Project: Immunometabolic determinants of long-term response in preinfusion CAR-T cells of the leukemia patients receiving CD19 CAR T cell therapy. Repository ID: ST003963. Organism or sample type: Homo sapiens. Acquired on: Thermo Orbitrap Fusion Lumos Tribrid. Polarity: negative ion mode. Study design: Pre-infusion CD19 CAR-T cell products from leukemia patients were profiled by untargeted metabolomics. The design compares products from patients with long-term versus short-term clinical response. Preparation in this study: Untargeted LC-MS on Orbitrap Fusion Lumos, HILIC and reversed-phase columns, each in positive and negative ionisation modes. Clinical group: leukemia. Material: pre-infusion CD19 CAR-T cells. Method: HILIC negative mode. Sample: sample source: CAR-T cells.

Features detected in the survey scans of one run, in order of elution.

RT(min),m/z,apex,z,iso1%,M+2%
0.03,249.9701,7.5e4,-,-,-
0.04,101.0608,2.5e5,-,-,-
0.04,115.0037,2.3e5,-,-,-
0.04,139.9989,1.5e5,-,-,-
0.04,87.0452,1.4e5,-,-,-
0.04,201.3521,6.4e4,-,-,-
0.04,142.9249,5.8e4,-,-,-
0.04,202.8092,5.8e4,-,-,-
0.04,162.9339,4.7e4,-,-,-
0.04,88.9880,4.5e4,-,-,-
0.04,125.0357,4.4e4,-,-,-
0.04,173.0090,3.9e4,-,-,-
0.04,237.8654,3.7e4,-,-,-
0.04,199.1711,3.6e4,-,-,-
0.04,96.0203,2.9e4,-,-,-
0.04,89.8130,2.7e4,-,-,-
0.04,109.0296,2.5e4,-,-,-
0.05,72.0091,2.8e5,-,-,-
0.05,238.9127,2.8e5,-,-,-
0.05,129.0306,1.3e5,-,-,-
0.05,235.8702,1.2e5,-,-,-
0.05,85.0295,1.2e5,-,-,-
0.05,289.0868,1.1e5,-,-,-
0.05,316.8901,1.1e5,1,28,-
0.05,129.0921,5.6e4,-,-,-
0.05,284.2675,5.1e4,-,-,-
0.05,202.4718,5.1e4,-,-,-
0.05,239.9130,5.0e4,-,-,-
0.05,146.0249,4.5e4,-,-,-
0.05,315.8939,3.7e4,-,-,-
0.05,262.8814,3.6e4,-,-,-
0.05,196.9034,3.4e4,-,-,-
0.05,127.9989,3.1e4,-,-,-
0.05,183.0413,2.9e4,-,-,-
0.05,240.8706,2.8e4,-,-,-
0.05,130.0510,2.5e4,-,-,-
0.06,95.0251,2.6e5,-,-,-
0.06,113.9943,1.3e5,-,-,-
0.06,237.9163,6.4e4,-,-,-
0.06,153.0307,6.0e4,-,-,-
0.06,178.2912,6.0e4,-,-,-
0.06,127.0036,5.4e4,-,-,-
0.06,140.9861,3.0e4,-,-,-
0.06,222.8842,2.9e4,-,-,-
0.06,180.0419,2.9e4,-,-,-
0.06,83.0138,2.6e4,-,-,-
0.07,201.9070,2.4e5,-,-,-
0.07,98.0248,1.8e5,-,-,-
0.07,127.0150,1.7e5,-,-,-
0.07,129.0194,1.6e5,-,-,-
0.07,112.0041,1.4e5,-,-,-
0.07,111.0088,1.0e5,-,-,-
0.07,99.0200,9.9e4,-,-,-
0.07,257.9605,6.1e4,-,-,-
0.07,280.9974,5.5e4,-,-,-
0.07,144.0303,3.9e4,-,-,-
0.07,215.0513,3.6e4,-,-,-
0.08,221.0307,8.1e4,-,-,-
0.08,311.9746,7.7e4,-,-,-
0.08,257.9471,7.6e4,-,-,-
0.08,166.0145,7.5e4,-,-,-
0.08,154.0147,7.1e4,-,-,-
0.08,243.8993,6.3e4,-,-,-
0.08,197.0611,5.9e4,-,-,-
0.08,138.9407,5.1e4,-,-,-
0.08,140.0353,4.8e4,-,-,-
0.08,164.0214,4.1e4,-,-,-
0.08,125.0244,4.0e4,-,-,-
0.08,142.0509,3.6e4,-,-,-
0.08,139.0400,3.4e4,-,-,-
0.08,153.0193,2.9e4,-,-,-
0.08,208.9347,2.9e4,-,-,-
0.08,165.0557,2.5e4,-,-,-
0.09,88.0040,2.7e5,-,-,-
0.09,99.0088,2.1e5,-,-,-
0.09,113.0244,1.5e5,-,-,-
0.09,109.9996,1.2e5,-,-,-
0.09,96.0091,9.8e4,-,-,-
0.09,220.8869,9.1e4,-,-,-
0.09,115.0149,8.4e4,-,-,-
0.09,139.0149,7.5e4,-,-,-
0.09,166.0509,6.2e4,-,-,-
0.09,143.1077,4.1e4,-,-,-
0.09,157.0256,3.8e4,-,-,-
0.09,140.9942,3.7e4,-,-,-
0.09,83.0502,3.5e4,-,-,-
0.09,157.0619,3.3e4,-,-,-
0.09,162.9399,3.2e4,-,-,-
0.09,139.0036,3.1e4,-,-,-
0.10,87.0200,1.1e5,-,-,-
0.10,141.0306,9.9e4,-,-,-
0.10,118.0298,6.9e4,-,-,-
0.10,151.0402,5.5e4,-,-,-
0.10,158.8711,3.4e4,-,-,-
0.10,155.0350,2.7e4,-,-,-
0.10,180.0298,2.4e4,-,-,-
0.11,160.9115,1.4e5,-,-,-
0.11,124.0040,1.3e5,-,-,-
0.11,202.0498,6.9e4,-,-,-
0.11,156.0302,4.8e4,-,-,-
0.11,114.9899,4.3e4,-,-,-
0.11,74.0247,3.4e4,-,-,-
0.11,102.0278,3.1e4,-,-,-
0.11,93.0346,2.8e4,-,-,-
0.11,139.0641,2.6e4,-,-,-
0.11,103.0149,2.2e5,-,-,-
0.11,310.9020,9.3e4,-,-,-
0.11,137.0356,7.8e4,-,-,-
0.11,132.8679,7.7e4,-,-,-
0.11,116.9247,6.7e4,-,-,-
0.11,112.9811,5.4e4,-,-,-
0.11,202.1160,3.2e4,-,-,-
0.11,84.0091,3.0e4,-,-,-
0.11,170.0458,3.0e4,-,-,-
0.11,245.8948,2.8e4,-,-,-
0.11,162.0198,2.7e4,-,-,-
0.11,163.0035,2.5e4,-,-,-
0.12,292.8914,1.5e5,-,-,-
0.12,233.9242,1.2e5,-,-,-
0.12,287.9790,9.8e4,-,-,-
0.12,292.9458,9.1e4,-,-,-
0.12,287.9754,7.8e4,-,-,-
0.12,111.0452,5.0e4,-,-,-
0.12,115.0513,4.6e4,-,-,-
0.12,149.0609,4.4e4,-,-,-
0.12,105.0379,4.4e4,-,-,-
0.12,150.1012,3.7e4,-,-,-
0.12,284.8633,3.4e4,-,-,-
0.12,254.9611,3.3e4,-,-,-
0.12,169.0508,3.1e4,-,-,-
0.12,163.0400,3.0e4,-,-,-
0.13,135.0451,1.8e5,-,-,-
0.13,234.9758,1.3e5,-,-,-
0.13,113.9942,1.3e5,-,-,-
0.13,103.0401,1.1e5,-,-,-
0.13,120.0568,8.8e4,-,-,-
0.13,198.9546,5.0e4,-,-,-
0.13,334.9383,4.7e4,-,-,-
0.13,130.0591,3.5e4,-,-,-
0.14,122.0329,1.3e5,-,-,-
0.14,234.9215,9.1e4,-,-,-
0.14,258.9577,5.5e4,-,-,-
0.14,127.0766,3.6e4,-,-,-
0.14,110.0361,3.4e4,-,-,-
0.14,258.9207,3.1e4,-,-,-
0.14,156.0051,3.1e4,-,-,-
0.14,336.8984,3.0e4,-,-,-
0.14,216.8807,3.0e4,-,-,-
0.14,309.1708,2.6e4,-,-,-
0.14,187.1341,2.4e4,-,-,-
0.15,243.9167,4.8e4,-,-,-
0.15,297.9588,4.3e4,-,-,-
0.15,142.0411,2.9e4,-,-,-
0.15,201.9865,2.8e4,-,-,-
0.15,80.9743,2.7e4,-,-,-
0.15,172.0617,2.5e4,-,-,-
0.16,149.0244,8.3e4,-,-,-
0.16,114.0026,3.3e4,-,-,-
0.17,158.9444,5.1e4,-,-,-
0.17,127.0034,4.7e4,-,-,-
0.17,409.1080,4.7e4,-,-,-
0.17,248.9882,2.8e4,-,-,-
0.18,112.9893,1.3e5,-,-,-
0.18,113.9942,1.2e5,-,-,-
0.18,158.9462,1.1e5,-,-,-
0.18,85.0059,6.1e4,-,-,-
0.18,316.9819,5.0e4,-,-,-
0.18,143.0462,4.9e4,-,-,-
0.18,124.9840,3.1e4,-,-,-
0.18,86.0013,2.8e4,-,-,-
0.19,102.0098,1.4e5,-,-,-
0.19,135.0506,5.3e4,-,-,-
0.19,121.0139,2.7e4,-,-,-
0.19,119.9470,1.1e5,-,-,-
0.19,117.0557,1.1e5,-,-,-
0.19,113.0357,5.8e4,-,-,-
0.19,171.0414,2.7e4,-,-,-
0.19,154.0259,2.5e4,-,-,-
0.20,227.1646,2.7e4,-,-,-
0.20,291.1997,2.6e4,-,-,-
0.21,173.0041,5.0e4,-,-,-
0.21,97.0295,4.5e4,-,-,-
0.22,138.9875,3.8e4,-,-,-
0.22,169.0255,3.1e4,-,-,-
0.22,130.0510,3.0e4,-,-,-
0.22,217.1079,2.6e4,-,-,-
0.22,201.9866,2.6e4,-,-,-
0.23,116.0099,5.4e4,-,-,-
0.23,116.9236,5.3e4,-,-,-
0.23,372.9718,5.2e4,-,-,-
0.23,120.0166,4.8e4,-,-,-
0.23,305.9867,3.2e4,-,-,-
0.23,197.9939,3.1e4,-,-,-
0.24,113.9943,1.3e5,-,-,-
0.24,76.9700,8.1e4,-,-,-
0.24,291.9886,7.0e4,-,-,-
0.24,244.9758,5.8e4,-,-,-
0.24,236.9711,5.0e4,-,-,-
0.24,127.0035,4.5e4,-,-,-
0.24,94.0298,3.8e4,-,-,-
0.24,153.0557,3.4e4,-,-,-
0.24,235.1209,3.0e4,-,-,-
0.24,159.1026,2.8e4,-,-,-
0.24,215.1291,2.6e4,-,-,-
0.25,111.0201,2.4e5,-,-,-
0.25,263.9496,2.2e5,1,12,36
0.25,136.9484,1.5e5,-,-,-
0.25,94.9719,1.1e5,-,-,-
0.25,186.9335,8.5e4,-,-,-
0.25,123.0088,5.4e4,-,-,-
0.25,241.1441,2.7e4,-,-,-
0.25,164.9512,2.6e4,-,-,-
0.26,123.9021,2.6e5,-,-,-
0.26,213.1493,6.7e4,-,-,-
0.26,474.9642,4.9e4,-,-,-
0.26,288.0183,4.1e4,-,-,-
0.26,178.9838,3.4e4,-,-,-
0.26,293.0028,3.3e4,-,-,-
0.26,150.0561,2.4e4,-,-,-
0.26,118.9269,2.1e5,-,-,-
0.26,288.0089,1.0e5,-,-,-
0.26,317.8303,4.5e4,-,-,-
0.26,98.9756,4.4e4,-,-,-
0.26,180.0339,3.0e4,-,-,-
0.26,229.1440,2.8e4,-,-,-
0.26,339.9273,2.5e4,-,-,-
0.27,112.9894,1.5e5,-,-,-
0.27,202.4756,1.1e5,-,-,-
0.27,202.1024,1.0e5,-,-,-
0.27,158.9454,9.9e4,-,-,-
0.27,158.9468,6.9e4,-,-,-
0.27,162.9560,6.1e4,-,-,-
0.27,125.9289,5.9e4,-,-,-
0.27,156.9986,4.5e4,-,-,-
0.27,314.9280,4.1e4,-,-,-
0.27,261.8922,3.8e4,-,-,-
0.27,208.9838,3.7e4,-,-,-
0.27,120.0382,3.0e4,-,-,-
0.27,221.8419,3.0e4,-,-,-
0.28,123.9021,2.6e5,-,-,-
0.28,113.9943,1.4e5,-,-,-
0.28,201.6856,8.9e4,-,-,-
0.28,112.9822,6.0e4,-,-,-
0.28,315.8333,5.9e4,-,-,-
0.28,130.9573,4.8e4,-,-,-
0.28,276.9314,3.9e4,-,-,-
0.28,275.0357,3.9e4,-,-,-
0.28,198.9908,2.9e4,-,-,-
0.28,184.0614,2.8e4,-,-,-
0.29,131.0350,8.3e4,-,-,-
0.29,127.0035,4.0e4,-,-,-
0.30,141.0557,5.3e4,-,-,-
0.30,135.9481,4.3e4,-,-,-
0.30,168.0302,4.2e4,-,-,-
0.30,199.0362,3.4e4,-,-,-
0.30,180.0418,2.6e4,-,-,-
0.31,202.1086,5.5e4,-,-,-
0.31,278.9872,2.9e4,-,-,-
0.31,202.1246,2.6e4,-,-,-
0.31,165.0556,2.5e4,-,-,-
0.32,116.9340,2.6e5,-,-,-
0.32,116.9319,1.0e5,-,-,-
0.32,177.9032,9.5e4,-,-,-
0.32,127.0036,3.7e4,-,-,-
0.32,116.9724,3.6e4,-,-,-
0.32,142.0202,2.9e4,-,-,-
0.33,85.0066,6.0e4,-,-,-
0.33,177.9132,4.5e4,-,-,-
0.33,203.9727,4.3e4,-,-,-
0.33,230.9797,2.8e4,-,-,-
0.34,184.9380,2.1e5,-,-,-
0.34,213.8796,1.7e5,-,-,-
0.34,214.8797,1.4e5,-,-,-
0.34,153.8686,1.2e5,-,-,-
0.34,215.9598,8.5e4,-,-,-
0.34,259.8161,6.7e4,-,-,-
0.34,208.9308,3.3e4,-,-,-
0.35,202.0358,4.1e4,-,-,-
0.35,199.8058,3.6e4,-,-,-
0.35,215.8767,7.0e4,-,-,-
0.35,138.9439,6.0e4,-,-,-
0.35,162.8391,5.0e4,-,-,-
0.36,187.8612,1.2e5,-,-,-
0.36,189.8580,7.8e4,-,-,-
0.36,155.8658,7.5e4,-,-,-
0.36,116.9236,4.9e4,-,-,-
0.37,109.9421,2.5e5,-,-,-
0.37,112.9810,4.8e4,-,-,-
0.37,264.9502,2.6e4,-,-,-
0.38,95.0251,1.9e5,-,-,-
0.38,158.9119,1.5e5,-,-,-
0.38,160.8420,4.2e4,-,-,-
0.39,202.0580,1.2e5,-,-,-
0.39,216.8771,4.7e4,-,-,-
0.39,219.8454,3.9e4,-,-,-
0.40,255.8221,2.0e5,-,-,-
0.40,257.8190,1.7e5,-,-,-
0.40,185.1184,6.6e4,-,-,-
0.40,168.9994,4.2e4,-,-,-
0.40,208.9211,3.6e4,-,-,-
0.40,144.0667,3.1e4,-,-,-
0.40,238.9240,2.6e4,-,-,-
0.40,138.9377,2.6e4,-,-,-
0.41,268.9421,1.6e5,-,-,-
0.41,272.8832,4.9e4,-,-,-
0.41,323.9610,4.8e4,-,-,-
0.42,158.9314,4.0e4,-,-,-
0.42,179.9101,2.5e4,-,-,-
0.43,113.9943,1.3e5,-,-,-
0.43,103.0149,8.1e4,-,-,-
0.43,202.0404,4.7e4,-,-,-
0.43,144.9919,2.8e4,-,-,-
0.44,112.9890,9.9e4,-,-,-
0.44,112.9910,8.9e4,-,-,-
0.44,80.9743,3.0e4,-,-,-
0.45,156.0014,6.0e4,-,-,-
0.46,202.0486,6.4e4,-,-,-
0.46,112.9812,5.7e4,-,-,-
0.46,127.0036,3.1e4,-,-,-
0.47,143.9914,9.5e4,-,-,-
0.47,241.8987,4.5e4,-,-,-
0.48,113.9943,1.2e5,-,-,-
0.48,135.9393,2.9e4,-,-,-
0.49,220.1471,2.9e4,-,-,-
0.49,149.9052,2.6e4,-,-,-
0.50,158.9464,8.3e4,-,-,-
0.51,222.0765,2.6e4,-,-,-
0.52,195.8756,2.6e4,-,-,-
0.52,111.0312,2.6e4,-,-,-
0.54,97.9313,2.7e4,-,-,-
0.54,239.0593,2.6e4,-,-,-
0.54,302.0548,2.6e4,-,-,-
0.54,356.1714,2.5e4,-,-,-
0.54,171.0413,2.5e4,-,-,-
0.55,113.9943,1.3e5,-,-,-
0.55,178.2922,3.9e4,-,-,-
0.55,127.0035,3.2e4,-,-,-
0.55,126.0560,3.0e4,-,-,-
0.56,112.9903,1.2e5,-,-,-
0.57,116.9336,2.6e5,-,-,-
0.58,154.0509,2.8e4,-,-,-
0.59,116.0100,7.4e4,-,-,-
0.59,85.0066,4.2e4,-,-,-
0.59,284.8633,2.5e4,-,-,-
0.59,112.9899,1.5e5,-,-,-
0.59,113.9942,1.2e5,-,-,-
0.59,158.9459,8.3e4,-,-,-
0.59,141.9376,6.6e4,-,-,-
0.59,135.9500,6.5e4,-,-,-
0.59,158.9465,6.5e4,-,-,-
0.59,135.9510,4.3e4,-,-,-
0.59,164.9513,3.2e4,-,-,-
0.59,271.2276,2.8e4,-,-,-
0.59,398.1235,2.6e4,-,-,-
0.60,79.9563,3.0e4,-,-,-
0.61,202.4755,1.0e5,-,-,-
0.61,202.0488,9.8e4,-,-,-
0.61,202.1057,8.0e4,-,-,-
0.61,202.0396,7.5e4,-,-,-
0.62,74.7356,1.1e5,-,-,-
0.62,202.1024,1.0e5,-,-,-
0.62,79.9572,7.8e4,-,-,-
0.62,138.9408,7.6e4,-,-,-
0.62,272.8832,7.2e4,-,-,-
0.62,116.0098,6.6e4,-,-,-
0.62,217.0117,4.5e4,-,-,-
0.62,137.0274,3.1e4,-,-,-
0.62,219.8456,2.6e4,-,-,-
0.63,139.9381,2.6e5,-,-,-
0.63,112.9889,1.4e5,-,-,-
0.63,202.4729,1.3e5,-,-,-
0.63,201.3521,1.1e5,3,61,-
0.63,202.8094,9.6e4,-,-,-
0.63,201.6815,8.2e4,-,-,-
0.63,74.7370,7.7e4,-,-,-
0.63,112.9911,7.0e4,-,-,-
0.63,287.9754,7.0e4,-,-,-
0.63,90.0097,5.5e4,-,-,-
0.63,89.8135,4.8e4,-,-,-
0.63,144.0454,2.5e4,-,-,-
0.64,202.0994,1.5e5,-,-,-
0.64,201.6841,9.5e4,-,-,-
0.64,111.9375,9.5e4,-,-,-
0.64,85.9996,6.9e4,-,-,-
0.64,253.0831,5.0e4,-,-,-
0.64,269.9155,4.2e4,-,-,-
0.64,121.9441,4.1e4,-,-,-
0.64,156.9908,3.3e4,-,-,-
0.64,133.0507,3.1e4,-,-,-
0.64,129.9895,2.7e4,-,-,-
0.64,150.0561,2.5e4,-,-,-
0.65,294.9518,5.7e4,-,-,-
0.66,113.9943,1.4e5,-,-,-
0.67,123.0200,6.5e4,-,-,-
0.67,203.9728,4.4e4,-,-,-
0.68,100.0040,2.8e5,-,-,-
0.68,94.0047,2.2e5,-,-,-
0.68,124.9840,3.6e4,-,-,-
0.68,198.9907,2.7e4,-,-,-
0.69,287.9791,8.8e4,-,-,-
